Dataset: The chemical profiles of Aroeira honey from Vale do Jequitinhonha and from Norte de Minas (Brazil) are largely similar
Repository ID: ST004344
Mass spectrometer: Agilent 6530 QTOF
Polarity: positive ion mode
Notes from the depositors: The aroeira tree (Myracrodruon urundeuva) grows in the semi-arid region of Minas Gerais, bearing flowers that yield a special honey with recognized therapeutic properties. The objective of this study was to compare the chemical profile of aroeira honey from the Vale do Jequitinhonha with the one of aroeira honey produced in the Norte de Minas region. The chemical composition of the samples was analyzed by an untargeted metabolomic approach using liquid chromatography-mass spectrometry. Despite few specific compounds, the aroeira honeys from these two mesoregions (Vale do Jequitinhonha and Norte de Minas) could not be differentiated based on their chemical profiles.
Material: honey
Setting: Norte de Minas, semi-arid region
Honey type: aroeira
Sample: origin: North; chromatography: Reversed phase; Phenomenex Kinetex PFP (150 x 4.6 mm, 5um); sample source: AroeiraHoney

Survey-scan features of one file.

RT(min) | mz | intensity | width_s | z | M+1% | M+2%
9.21 | 208.123 | 4.9e3 | 4 | 2 | 22 | -
9.22 | 211.131 | 2.3e5 | 5 | 1 | 11 | 1
9.22 | 273.101 | 5.7e4 | 5 | 1 | 11 | 3
9.22 | 135.117 | 3.0e4 | 4 | 1 | 14 | -
9.22 | 190.112 | 2.2e4 | 4 | 2 | 24 | -
9.22 | 107.085 | 1.5e4 | 5 | - | - | -
9.22 | 257.124 | 1.4e4 | 5 | 1 | 26 | 20
9.22 | 127.007 | 1.2e4 | 4 | - | - | -
9.22 | 321.032 | 1.1e4 | 4 | - | - | -
9.22 | 181.107 | 9.4e3 | 3 | 2 | 23 | -
9.22 | 436.238 | 8.3e3 | 6 | - | - | -
9.22 | 445.265 | 7.6e3 | 5 | 1 | 38 | -
9.22 | 323.029 | 7.3e3 | 4 | 1 | 14 | 30
9.22 | 561.114 | 7.0e3 | 3 | - | - | -
9.22 | 509.172 | 6.6e3 | 3 | 1 | 28 | 63
9.22 | 247.095 | 6.4e3 | 6 | 1 | 26 | 50
9.22 | 239.113 | 5.3e3 | 5 | 1 | 23 | -
9.22 | 191.074 | 4.8e3 | 5 | - | - | -
9.23 | 437.234 | 1.1e4 | 6 | 1 | 34 | -
9.23 | 199.117 | 5.7e3 | 4 | - | - | -
9.23 | 387.170 | 4.8e3 | 5 | 1 | 22 | -
9.24 | 195.157 | 7.2e3 | 7 | - | - | -
9.26 | 234.149 | 7.2e3 | 6 | - | - | -
9.26 | 229.096 | 5.6e3 | 4 | - | - | -
9.27 | 225.110 | 1.5e4 | 4 | 1 | 12 | -
9.31 | 209.115 | 2.3e4 | 5 | 1 | 13 | -
9.31 | 215.081 | 6.1e3 | 5 | - | - | -
9.36 | 215.126 | 5.1e3 | 5 | - | - | -
9.37 | 144.081 | 1.8e4 | 4 | 1 | 14 | -
9.38 | 218.998 | 6.7e3 | 4 | - | - | -
9.38 | 194.974 | 6.6e3 | 5 | 1 | 15 | 10
9.38 | 265.004 | 5.8e3 | 5 | 1 | 14 | -
9.39 | 135.044 | 7.1e4 | 5 | 1 | 9 | -
9.39 | 225.014 | 9.4e3 | 5 | 1 | 16 | -
9.44 | 393.210 | 1.9e4 | 4 | 1 | 22 | -
9.45 | 121.052 | 6.2e3 | 8 | - | - | -
9.47 | 323.111 | 8.0e3 | 4 | 1 | 19 | -
9.48 | 106.065 | 8.3e3 | 5 | - | - | -
9.48 | 302.141 | 4.8e3 | 3 | - | - | -
9.49 | 333.152 | 1.9e4 | 4 | 1 | 17 | 7
9.49 | 215.125 | 5.2e3 | 17 | - | - | -
9.51 | 287.139 | 2.2e4 | 4 | 1 | 22 | -
9.52 | 273.095 | 6.7e3 | 7 | - | - | -
9.53 | 409.183 | 9.0e3 | 4 | 1 | 28 | -
9.54 | 272.092 | 1.9e4 | 4 | - | - | -
9.59 | 121.062 | 8.9e3 | 12 | - | - | -
9.59 | 323.110 | 7.8e3 | 4 | - | - | -
9.60 | 144.044 | 3.3e4 | 5 | 1 | 11 | -
9.60 | 234.149 | 8.6e3 | 5 | 1 | 18 | -
9.61 | 190.050 | 1.5e4 | 5 | 1 | 14 | -
9.65 | 144.081 | 2.4e4 | 4 | 1 | 13 | -
9.66 | 146.060 | 6.9e3 | 4 | 1 | 12 | -
9.66 | 457.197 | 6.0e3 | 14 | - | - | -
9.69 | 289.162 | 5.0e3 | 8 | 1 | 21 | -
9.69 | 121.064 | 1.5e4 | 5 | - | - | -
9.70 | 283.108 | 1.6e4 | 41 | - | - | -
9.71 | 144.175 | 2.6e4 | 11 | - | - | -
9.71 | 171.092 | 5.1e3 | 6 | 1 | 21 | -
9.72 | 181.077 | 5.6e3 | 4 | 1 | 15 | -
9.73 | 199.087 | 8.5e3 | 4 | - | - | -
9.75 | 169.076 | 8.9e4 | 4 | 1 | 13 | -
9.75 | 309.124 | 1.1e4 | 4 | 1 | 20 | -
9.78 | 302.138 | 4.6e3 | 15 | - | - | -
9.80 | 513.158 | 4.7e3 | 5 | 1 | 28 | -
9.83 | 371.168 | 9.6e3 | 5 | 1 | 22 | -
9.84 | 121.063 | 1.9e4 | 5 | 1 | 10 | -
9.84 | 437.236 | 1.7e4 | 4 | 1 | 21 | 5
9.84 | 311.112 | 4.9e3 | 5 | - | - | -
9.85 | 351.105 | 3.7e4 | 5 | 1 | 20 | 5
9.85 | 243.113 | 1.4e4 | 4 | 1 | 17 | -
9.85 | 195.092 | 5.0e3 | 4 | 1 | 22 | -
9.87 | 384.155 | 8.7e3 | 4 | 1 | 21 | -
9.90 | 273.123 | 5.4e3 | 4 | - | - | -
9.91 | 457.197 | 6.3e3 | 4 | 1 | 21 | -
9.91 | 339.134 | 2.9e4 | 4 | 1 | 23 | 5
9.95 | 377.179 | 1.5e4 | 4 | 1 | 17 | -
9.95 | 174.055 | 7.0e3 | 5 | 1 | 15 | -
9.96 | 106.065 | 6.3e3 | 9 | - | - | -
9.96 | 499.143 | 5.0e3 | 5 | 1 | 25 | -
9.96 | 249.110 | 1.3e4 | 5 | 1 | 16 | -
9.96 | 209.116 | 7.5e3 | 6 | - | - | -
9.96 | 149.095 | 4.9e3 | 5 | - | - | -
9.99 | 337.090 | 4.8e3 | 4 | 1 | 17 | -
10.02 | 295.145 | 1.2e4 | 5 | 1 | 26 | 6
10.02 | 130.065 | 6.5e3 | 14 | - | - | -
10.03 | 324.124 | 1.6e4 | 4 | 1 | 25 | -
10.03 | 295.144 | 1.5e4 | 3 | 1 | 22 | 5
10.03 | 158.060 | 1.0e4 | 5 | - | - | -
10.03 | 159.066 | 4.8e3 | 5 | - | - | -
10.06 | 317.121 | 1.1e4 | 5 | 1 | 16 | -
10.11 | 170.057 | 2.3e4 | 4 | 1 | 9 | -
10.11 | 271.086 | 9.6e3 | 5 | - | - | -
10.11 | 397.139 | 9.3e3 | 5 | 1 | 38 | 9
10.11 | 179.070 | 5.4e3 | 3 | - | - | -
10.12 | 121.064 | 1.9e4 | 7 | 1 | 11 | -
10.12 | 209.115 | 4.8e3 | 5 | 1 | 23 | -
10.12 | 355.172 | 5.3e3 | 5 | 1 | 28 | -
10.14 | 339.134 | 6.0e5 | 4 | 1 | 21 | 3
10.14 | 361.116 | 1.9e4 | 4 | 1 | 23 | 5
10.14 | 293.128 | 9.7e3 | 4 | 1 | 16 | -
